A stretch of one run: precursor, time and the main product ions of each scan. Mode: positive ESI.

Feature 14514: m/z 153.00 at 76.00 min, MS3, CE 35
  80.9037 : 81
  93.0314 : 40
  95.0218 : 66
  96.8693 : 50
  106.9501 : 76
  109.0708 : 58
  110.9531 : 48
  135.0108 : 999

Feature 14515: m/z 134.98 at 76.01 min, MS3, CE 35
  79.0819 : 80
  92.9690 : 999
  107.0726 : 921

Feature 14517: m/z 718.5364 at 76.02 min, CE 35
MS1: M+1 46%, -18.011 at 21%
  577.4586 : 999

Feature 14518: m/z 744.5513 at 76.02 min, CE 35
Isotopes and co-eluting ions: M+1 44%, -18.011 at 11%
  603.5472 : 999

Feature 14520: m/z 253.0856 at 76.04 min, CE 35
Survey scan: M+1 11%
  137.0817 : 61
  142.8917 : 105
  150.9810 : 999
  152.0765 : 138
  199.0505 : 61
  225.2035 : 138
  232.0776 : 63
  235.2039 : 392
  239.0814 : 89
  245.1117 : 174

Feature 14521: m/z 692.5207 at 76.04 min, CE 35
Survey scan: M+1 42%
  551.5645 : 999

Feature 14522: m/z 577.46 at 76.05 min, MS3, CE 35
  209.1682 : 50
  237.1473 : 115
  239.0969 : 428
  247.1932 : 203
  265.2168 : 999
  313.2439 : 57
  321.4406 : 232
  323.4031 : 57
  339.5474 : 100
  503.5736 : 104

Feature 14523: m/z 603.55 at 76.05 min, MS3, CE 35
  181.3299 : 36
  247.3317 : 165
  263.2094 : 35
  265.3157 : 999
  283.6082 : 41
  321.3289 : 150
  339.2126 : 140
  385.3350 : 50
  529.8558 : 120

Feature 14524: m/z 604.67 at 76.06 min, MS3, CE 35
  192.3730 : 367
  247.3907 : 93
  265.8732 : 999
  304.3030 : 326
  308.2750 : 368
  321.1326 : 730
  326.6086 : 76
  339.1346 : 244
  530.7748 : 195

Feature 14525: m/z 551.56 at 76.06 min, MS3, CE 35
  210.6617 : 615
  239.4257 : 999
  267.0968 : 530
  410.0296 : 260
  519.2109 : 310

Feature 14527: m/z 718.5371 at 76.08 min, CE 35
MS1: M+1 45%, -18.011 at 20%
  577.5789 : 999

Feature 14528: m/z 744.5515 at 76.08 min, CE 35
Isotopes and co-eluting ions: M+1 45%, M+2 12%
  603.6096 : 999

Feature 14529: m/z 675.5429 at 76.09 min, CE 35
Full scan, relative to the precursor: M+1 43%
  337.3163 : 114
  429.3221 : 156
  446.5347 : 180
  513.3076 : 218
  527.2733 : 113
  644.1876 : 309
  653.7707 : 143
  656.3795 : 151
  657.4515 : 999
  662.9633 : 199

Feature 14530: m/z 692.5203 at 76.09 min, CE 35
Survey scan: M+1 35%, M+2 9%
  550.9206 : 119
  551.6387 : 999

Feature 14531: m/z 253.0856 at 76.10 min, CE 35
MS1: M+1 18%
  95.1332 : 30
  129.0270 : 48
  140.8365 : 33
  151.0495 : 999
  176.8566 : 91
  184.8958 : 51
  197.0185 : 221
  225.0302 : 124
  235.1575 : 517
  237.8268 : 545

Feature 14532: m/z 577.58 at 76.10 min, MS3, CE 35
  189.2232 : 90
  191.2441 : 82
  238.5186 : 97
  239.2109 : 349
  247.3302 : 224
  265.3362 : 999
  303.2794 : 72
  321.1850 : 92
  503.5053 : 375
  521.3809 : 66

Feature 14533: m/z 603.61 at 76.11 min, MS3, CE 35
  191.1619 : 120
  203.3857 : 126
  236.9621 : 50
  247.2643 : 304
  265.2616 : 999
  293.2704 : 65
  339.4562 : 454
  403.5638 : 85
  513.7471 : 72
  529.6296 : 62

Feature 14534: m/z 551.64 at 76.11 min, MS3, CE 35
  239.2091 : 999
  257.3312 : 348
  325.2800 : 81

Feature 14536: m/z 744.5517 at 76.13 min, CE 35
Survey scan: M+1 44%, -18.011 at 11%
  603.5388 : 999

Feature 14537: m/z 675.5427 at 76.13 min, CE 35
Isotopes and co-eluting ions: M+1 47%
  415.4376 : 111
  425.8745 : 144
  489.3298 : 196
  513.5121 : 595
  598.1632 : 132
  613.4613 : 289
  629.4742 : 138
  639.5309 : 114
  657.6603 : 999
  667.2448 : 569

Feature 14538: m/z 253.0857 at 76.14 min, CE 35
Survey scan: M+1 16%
  129.0195 : 90
  143.0276 : 54
  150.9586 : 999
  151.9392 : 67
  161.0518 : 82
  195.0050 : 67
  211.1366 : 106
  217.1844 : 205
  225.1081 : 122
  235.1612 : 666

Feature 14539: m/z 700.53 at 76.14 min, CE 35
  337.3170 : 293
  364.3684 : 999
  682.5047 : 88

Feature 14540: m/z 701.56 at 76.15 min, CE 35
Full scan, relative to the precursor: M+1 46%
  302.2787 : 55
  337.2986 : 218
  338.2440 : 121
  364.2451 : 999
  365.3393 : 552
  608.0344 : 57
  624.1555 : 46
  655.1774 : 45
  682.9467 : 137
  683.6328 : 314

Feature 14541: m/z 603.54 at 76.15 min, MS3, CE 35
  205.2984 : 34
  247.0851 : 72
  250.8302 : 66
  265.2809 : 999
  303.2275 : 34
  320.8778 : 43
  339.3434 : 156
  393.2170 : 56
  529.6125 : 500
  549.2700 : 44

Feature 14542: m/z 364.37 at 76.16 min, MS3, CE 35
  266.2721 : 999

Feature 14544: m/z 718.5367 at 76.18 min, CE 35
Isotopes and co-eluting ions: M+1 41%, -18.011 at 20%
  577.5530 : 999
  578.5468 : 421

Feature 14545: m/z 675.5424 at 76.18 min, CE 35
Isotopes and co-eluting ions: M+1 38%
  212.1585 : 230
  447.2301 : 206
  459.1215 : 177
  474.4336 : 246
  487.8887 : 108
  511.4721 : 140
  598.5946 : 154
  629.1849 : 279
  639.3035 : 326
  657.5492 : 999

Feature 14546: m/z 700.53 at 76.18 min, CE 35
  306.2465 : 37
  337.3128 : 276
  364.2814 : 999
  568.3397 : 32
  655.1606 : 31
  670.3374 : 32
  682.6605 : 73

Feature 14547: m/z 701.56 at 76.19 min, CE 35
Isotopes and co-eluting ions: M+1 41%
  266.2338 : 111
  337.3212 : 147
  338.2574 : 204
  362.1563 : 33
  364.3547 : 999
  365.4365 : 457
  560.5031 : 33
  618.8477 : 89
  682.5942 : 94
  683.6677 : 219

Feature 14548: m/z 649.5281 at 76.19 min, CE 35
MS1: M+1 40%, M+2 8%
  183.9704 : 999
  498.2126 : 64
  516.9629 : 92
  545.1395 : 273
  575.3404 : 81
  599.7137 : 72
  604.1719 : 130
  613.0193 : 165
  631.6209 : 366
  632.5040 : 114

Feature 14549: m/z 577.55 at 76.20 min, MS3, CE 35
  181.0268 : 64
  205.2643 : 99
  218.8907 : 122
  223.3340 : 56
  237.2384 : 93
  239.2435 : 353
  247.2456 : 361
  265.2411 : 999
  303.0421 : 52
  485.6125 : 72

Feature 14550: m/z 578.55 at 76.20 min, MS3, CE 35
  199.2146 : 535
  238.9220 : 507
  240.3655 : 420
  247.2721 : 551
  265.3771 : 999
  284.7744 : 306
  321.2114 : 567
  323.2715 : 379
  397.1998 : 334
  503.3259 : 444

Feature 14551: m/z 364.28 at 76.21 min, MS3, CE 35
  266.4113 : 999

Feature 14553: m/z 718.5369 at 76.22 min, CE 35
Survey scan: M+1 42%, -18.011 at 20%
  577.5231 : 999
  578.5610 : 518

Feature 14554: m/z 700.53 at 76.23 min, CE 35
  337.3928 : 186
  364.2829 : 999
  682.5049 : 144

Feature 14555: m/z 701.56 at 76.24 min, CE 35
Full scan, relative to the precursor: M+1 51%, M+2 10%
  279.2554 : 40
  313.1367 : 42
  326.3202 : 42
  337.2319 : 264
  338.3071 : 146
  364.2532 : 999
  365.3148 : 399
  682.3903 : 85
  683.5335 : 198
  684.2917 : 40

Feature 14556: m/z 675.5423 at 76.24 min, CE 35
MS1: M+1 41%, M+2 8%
  330.0670 : 249
  449.2534 : 121
  515.4605 : 138
  535.6814 : 169
  598.4328 : 188
  599.3167 : 172
  603.9154 : 105
  657.6957 : 999
  658.5031 : 942
  659.4807 : 334

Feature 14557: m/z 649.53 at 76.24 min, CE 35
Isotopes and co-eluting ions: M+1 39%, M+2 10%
  184.0506 : 999
  245.2647 : 71
  439.1001 : 62
  496.3381 : 69
  499.3016 : 68
  521.3919 : 155
  528.0771 : 70
  561.2443 : 227
  567.6755 : 124
  631.4193 : 683

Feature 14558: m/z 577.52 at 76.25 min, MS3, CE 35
  239.0521 : 389
  247.3199 : 506
  265.1973 : 999
  312.7441 : 68
  485.5139 : 211
  503.4359 : 436

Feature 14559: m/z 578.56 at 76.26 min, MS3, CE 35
  239.0329 : 160
  240.2823 : 55
  247.2710 : 333
  248.2050 : 128
  265.2442 : 999
  266.2584 : 177
  267.2644 : 90
  321.1739 : 142
  392.3338 : 87
  503.5955 : 63

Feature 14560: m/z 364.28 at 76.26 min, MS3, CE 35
  266.3622 : 999

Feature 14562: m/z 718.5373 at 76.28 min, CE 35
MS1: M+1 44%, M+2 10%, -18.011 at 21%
  421.2739 : 78
  577.5270 : 874
  578.6203 : 999
  631.4700 : 81

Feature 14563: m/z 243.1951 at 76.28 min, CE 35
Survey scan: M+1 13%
  189.1522 : 69
  207.0475 : 758
  225.0143 : 999

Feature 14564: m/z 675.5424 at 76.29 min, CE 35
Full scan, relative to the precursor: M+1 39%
  194.7684 : 128
  355.3337 : 117
  426.0670 : 210
  535.3848 : 185
  555.2078 : 123
  630.0932 : 255
  640.2227 : 174
  644.3801 : 124
  658.1436 : 999
  658.8854 : 134

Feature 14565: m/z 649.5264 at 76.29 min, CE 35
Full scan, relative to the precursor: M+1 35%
  183.8896 : 999
  336.1950 : 398
  367.2703 : 251
  405.0576 : 273
  506.1946 : 315
  532.7198 : 143
  596.1481 : 167
  612.7375 : 405
  631.3179 : 218

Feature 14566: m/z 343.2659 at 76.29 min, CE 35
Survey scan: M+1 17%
  307.2888 : 42
  325.2690 : 999

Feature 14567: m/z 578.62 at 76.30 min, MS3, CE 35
  237.2730 : 295
  238.9476 : 301
  239.9384 : 118
  247.2167 : 390
  254.2483 : 90
  265.3258 : 999
  266.2479 : 311
  267.4275 : 77
  504.4505 : 235
  522.6415 : 210

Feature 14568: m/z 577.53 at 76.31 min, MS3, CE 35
  238.1290 : 125
  239.1470 : 336
  247.3865 : 181
  265.3801 : 999
  313.1705 : 42
  321.2958 : 96
  322.8000 : 69
  323.6593 : 82
  340.6085 : 99
  503.6620 : 108

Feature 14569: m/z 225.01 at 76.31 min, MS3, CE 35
  148.9145 : 55
  165.1546 : 33
  183.0425 : 31
  189.0688 : 340
  197.2744 : 146
  207.1788 : 999

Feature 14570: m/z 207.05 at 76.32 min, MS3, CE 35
  122.9889 : 34
  133.0353 : 33
  139.4228 : 57
  189.1244 : 999

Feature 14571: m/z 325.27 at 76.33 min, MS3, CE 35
  137.1954 : 151
  155.0658 : 135
  167.0779 : 215
  184.9319 : 184
  195.1162 : 181
  208.9160 : 168
  213.3754 : 148
  237.2145 : 199
  247.2006 : 699
  307.1862 : 999

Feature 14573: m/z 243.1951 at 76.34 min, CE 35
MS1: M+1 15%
  189.1090 : 56
  207.1174 : 661
  225.0346 : 999

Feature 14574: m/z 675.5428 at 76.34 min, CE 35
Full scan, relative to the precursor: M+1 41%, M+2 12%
  325.3685 : 101
  398.7539 : 102
  514.8641 : 155
  519.4622 : 171
  530.6193 : 426
  590.5546 : 163
  593.5114 : 133
  641.2595 : 194
  657.5248 : 389
  658.4683 : 999

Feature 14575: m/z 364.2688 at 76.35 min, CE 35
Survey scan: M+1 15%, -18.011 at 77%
  127.0247 : 115
  138.9587 : 57
  223.1960 : 167
  233.0664 : 58
  250.0639 : 86
  319.0663 : 66
  328.3004 : 63
  328.9510 : 122
  346.1868 : 999
  349.3043 : 113

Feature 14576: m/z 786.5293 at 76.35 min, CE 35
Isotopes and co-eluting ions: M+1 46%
  529.5616 : 35
  600.9970 : 201
  601.5977 : 999
  602.2090 : 35
  676.9966 : 37
  726.3966 : 42

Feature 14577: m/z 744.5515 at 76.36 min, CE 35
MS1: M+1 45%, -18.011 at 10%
  603.4566 : 80
  604.6513 : 154
  605.6294 : 999
  685.0822 : 48
  728.6034 : 91
  729.3727 : 75

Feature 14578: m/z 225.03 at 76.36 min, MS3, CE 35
  143.2586 : 97
  188.9015 : 122
  197.2439 : 31
  207.1817 : 999

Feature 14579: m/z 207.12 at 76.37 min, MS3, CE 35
  59.0717 : 37
  66.9421 : 37
  98.7708 : 38
  132.9611 : 92
  161.1947 : 108
  189.1399 : 999

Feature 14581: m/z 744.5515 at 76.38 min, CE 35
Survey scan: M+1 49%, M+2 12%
  603.5001 : 84
  604.6340 : 999
  728.2908 : 59

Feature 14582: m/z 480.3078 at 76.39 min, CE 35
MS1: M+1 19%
  299.2322 : 35
  339.3865 : 999
  462.3642 : 53

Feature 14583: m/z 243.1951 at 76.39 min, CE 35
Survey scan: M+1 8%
  189.0770 : 76
  207.1476 : 634
  224.9727 : 999

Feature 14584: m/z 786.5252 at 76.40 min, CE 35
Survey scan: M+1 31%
  601.5328 : 999
  688.7313 : 36
  735.8827 : 55
  768.2161 : 69

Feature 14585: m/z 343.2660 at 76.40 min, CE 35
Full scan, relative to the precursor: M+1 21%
  325.2429 : 999

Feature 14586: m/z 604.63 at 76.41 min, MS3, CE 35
  190.7876 : 76
  248.3307 : 78
  265.2548 : 999
  266.4234 : 251
  321.6769 : 214
  322.3400 : 292
  339.4889 : 182
  340.3365 : 231
  343.5381 : 91
  530.6649 : 70

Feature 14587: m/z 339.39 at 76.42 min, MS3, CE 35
  109.1515 : 190
  121.0888 : 295
  135.0284 : 370
  149.1554 : 120
  152.9442 : 149
  165.1357 : 118
  167.2254 : 100
  177.4731 : 189
  247.1899 : 882
  265.3902 : 999

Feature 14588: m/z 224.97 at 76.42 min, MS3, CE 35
  113.0813 : 60
  129.0234 : 122
  130.7958 : 98
  168.9233 : 157
  189.2546 : 195
  207.2104 : 999

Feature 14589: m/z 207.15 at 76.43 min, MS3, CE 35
  133.0488 : 57
  147.0363 : 62
  151.0963 : 43
  179.0048 : 38
  189.1689 : 999
  194.1874 : 31

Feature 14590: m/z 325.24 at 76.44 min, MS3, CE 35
  129.0460 : 227
  167.2226 : 64
  191.2332 : 105
  207.2649 : 102
  224.9979 : 136
  239.1651 : 57
  247.4045 : 291
  261.9863 : 245
  289.3137 : 155
  307.4037 : 999

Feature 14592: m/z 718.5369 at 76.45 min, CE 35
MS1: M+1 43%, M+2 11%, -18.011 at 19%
  577.4666 : 999

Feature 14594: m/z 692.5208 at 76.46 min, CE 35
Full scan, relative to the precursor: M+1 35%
  551.4656 : 999

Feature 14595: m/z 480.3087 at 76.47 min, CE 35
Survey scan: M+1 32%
  339.3193 : 999
  462.2479 : 90

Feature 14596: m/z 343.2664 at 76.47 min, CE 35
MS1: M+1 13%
  307.1629 : 32
  325.2914 : 999

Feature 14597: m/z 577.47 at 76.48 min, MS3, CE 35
  180.9367 : 71
  237.1963 : 98
  238.9260 : 388
  247.2122 : 160
  251.3963 : 77
  265.2892 : 999
  266.2073 : 122
  322.2536 : 72
  339.2491 : 81
  503.6764 : 158

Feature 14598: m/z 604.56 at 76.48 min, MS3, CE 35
  247.3090 : 244
  265.3238 : 999
  322.0354 : 240
  339.3246 : 278
  429.3279 : 577

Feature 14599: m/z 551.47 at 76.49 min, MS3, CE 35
  179.4285 : 224
  221.2330 : 336
  239.0250 : 999
  239.6502 : 490
  267.0471 : 895
  294.3326 : 175
  313.3766 : 868
  314.3823 : 368
  477.9239 : 189

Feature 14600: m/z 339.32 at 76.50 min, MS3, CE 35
  121.0658 : 380
  123.1983 : 116
  135.2116 : 253
  137.1133 : 194
  149.1111 : 165
  151.0168 : 211
  162.9846 : 170
  165.0444 : 132
  247.3062 : 999
  265.1958 : 847

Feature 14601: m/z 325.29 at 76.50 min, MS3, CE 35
  109.0017 : 84
  137.0705 : 74
  169.0902 : 180
  210.9533 : 136
  225.2386 : 201
  247.2108 : 479
  249.4214 : 104
  279.1265 : 69
  289.2579 : 134
  307.3066 : 999

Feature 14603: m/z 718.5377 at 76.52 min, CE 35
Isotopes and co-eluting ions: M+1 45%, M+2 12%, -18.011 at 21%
  577.4960 : 999

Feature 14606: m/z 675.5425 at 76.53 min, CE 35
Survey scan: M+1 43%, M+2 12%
  297.9387 : 198
  307.2206 : 524
  363.3720 : 153
  513.4012 : 85
  532.1174 : 999
  598.4371 : 177
  630.8110 : 307
  639.5500 : 144
  657.5399 : 755
  658.3159 : 98

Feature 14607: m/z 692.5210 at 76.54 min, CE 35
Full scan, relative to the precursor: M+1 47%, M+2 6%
  551.4615 : 999

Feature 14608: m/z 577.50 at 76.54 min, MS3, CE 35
  168.7305 : 47
  219.3973 : 73
  237.5440 : 46
  239.1329 : 219
  247.1882 : 203
  265.2458 : 999
  313.2208 : 56
  321.3733 : 108
  405.6661 : 66
  503.5775 : 194

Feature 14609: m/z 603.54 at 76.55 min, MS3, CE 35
  191.3341 : 35
  209.1970 : 70
  247.2290 : 292
  265.3325 : 999
  285.0256 : 38
  317.3630 : 45
  321.3903 : 268
  323.0047 : 85
  339.1281 : 65
  529.7879 : 360

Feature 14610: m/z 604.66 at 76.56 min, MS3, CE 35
  162.3733 : 156
  223.1569 : 85
  248.3642 : 261
  265.1850 : 999
  266.2832 : 495
  321.4485 : 138
  322.1572 : 133
  339.5598 : 187
  340.4613 : 228
  530.5349 : 360

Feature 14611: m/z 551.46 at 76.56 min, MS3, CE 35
  210.9458 : 350
  221.2713 : 160
  239.0620 : 999
  243.1340 : 315
  314.4885 : 307

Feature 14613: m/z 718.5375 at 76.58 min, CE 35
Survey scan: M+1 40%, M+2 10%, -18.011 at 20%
  577.0993 : 301
  577.7166 : 999

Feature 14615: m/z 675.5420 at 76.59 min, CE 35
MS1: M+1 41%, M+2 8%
  294.9451 : 150
  416.3987 : 118
  429.4713 : 136
  493.4782 : 213
  521.4842 : 158
  617.5635 : 175
  639.3694 : 170
  640.1768 : 103
  645.5373 : 136
  657.4103 : 999

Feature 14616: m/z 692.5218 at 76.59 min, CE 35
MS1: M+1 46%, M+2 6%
  551.6102 : 999

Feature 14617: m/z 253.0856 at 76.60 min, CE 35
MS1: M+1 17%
  129.0408 : 109
  150.9351 : 999
  151.9819 : 81
  166.8944 : 91
  183.0004 : 76
  193.1426 : 78
  217.2486 : 280
  225.2220 : 179
  235.2154 : 540
  237.8563 : 202

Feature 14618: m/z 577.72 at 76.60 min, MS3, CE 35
  221.1406 : 98
  237.0986 : 131
  239.1200 : 734
  247.3027 : 529
  257.3531 : 59
  265.3444 : 999
  293.4193 : 62
  321.3987 : 61
  503.7510 : 201
  521.3690 : 90

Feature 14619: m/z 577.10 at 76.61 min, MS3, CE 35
  219.3883 : 113
  237.0685 : 63
  238.9501 : 411
  247.1021 : 138
  265.3334 : 999
  266.8868 : 44
  295.3893 : 50
  297.3216 : 70
  321.2508 : 187
  503.5613 : 239

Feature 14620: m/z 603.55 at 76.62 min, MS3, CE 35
  189.1474 : 41
  201.1488 : 59
  247.3187 : 213
  263.3675 : 81
  265.2761 : 999
  275.3907 : 95
  320.6542 : 64
  321.3773 : 108
  339.2809 : 196
  529.6626 : 183

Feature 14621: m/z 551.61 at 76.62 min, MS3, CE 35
  179.3114 : 539
  192.9600 : 186
  252.9575 : 999
  267.3031 : 508

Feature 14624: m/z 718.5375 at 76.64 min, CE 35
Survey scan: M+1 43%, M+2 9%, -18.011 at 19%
  577.5254 : 999
  578.5403 : 557

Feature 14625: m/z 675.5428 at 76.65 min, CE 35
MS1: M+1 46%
  352.8492 : 79
  529.2917 : 120
  534.8176 : 87
  553.3192 : 159
  598.3917 : 168
  628.4836 : 144
  631.3210 : 103
  657.5222 : 999
  658.7972 : 439
  659.8978 : 186

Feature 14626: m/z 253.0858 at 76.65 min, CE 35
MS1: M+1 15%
  128.9778 : 152
  150.9543 : 999
  152.0651 : 99
  184.8288 : 149
  197.0053 : 273
  217.1981 : 121
  225.2355 : 297
  235.2266 : 822
  238.0728 : 474
  253.0851 : 897

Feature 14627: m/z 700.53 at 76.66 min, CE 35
  269.2975 : 121
  337.2036 : 346
  362.4061 : 65
  364.2682 : 999
  388.3247 : 50
  443.3922 : 54
  559.4764 : 39
  569.5178 : 47
  682.5323 : 186
  683.3852 : 316

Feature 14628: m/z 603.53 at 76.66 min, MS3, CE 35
  179.0641 : 40
  247.4002 : 125
  265.3745 : 999
  283.3398 : 31
  321.3219 : 55
  339.4053 : 112
  529.5787 : 164
  567.7111 : 59
  574.2342 : 35

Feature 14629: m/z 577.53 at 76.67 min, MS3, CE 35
  237.3838 : 103
  239.0558 : 311
  247.3141 : 486
  265.2831 : 999
  273.2748 : 82
  313.6441 : 105
  321.1108 : 129
  467.7781 : 82
  503.8652 : 237
  559.6174 : 85

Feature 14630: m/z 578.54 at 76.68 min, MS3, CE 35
  187.0705 : 61
  224.2487 : 71
  239.1152 : 353
  247.3329 : 284
  265.2834 : 999
  297.2501 : 65
  321.4117 : 72
  377.4389 : 67
  503.5458 : 106
  521.5358 : 71

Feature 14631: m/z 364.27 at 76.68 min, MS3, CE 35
  266.3069 : 999

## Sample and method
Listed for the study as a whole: food metagenome, blank sample
Mass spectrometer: LTQ-FT (Thermo Fisher Scientific)
Run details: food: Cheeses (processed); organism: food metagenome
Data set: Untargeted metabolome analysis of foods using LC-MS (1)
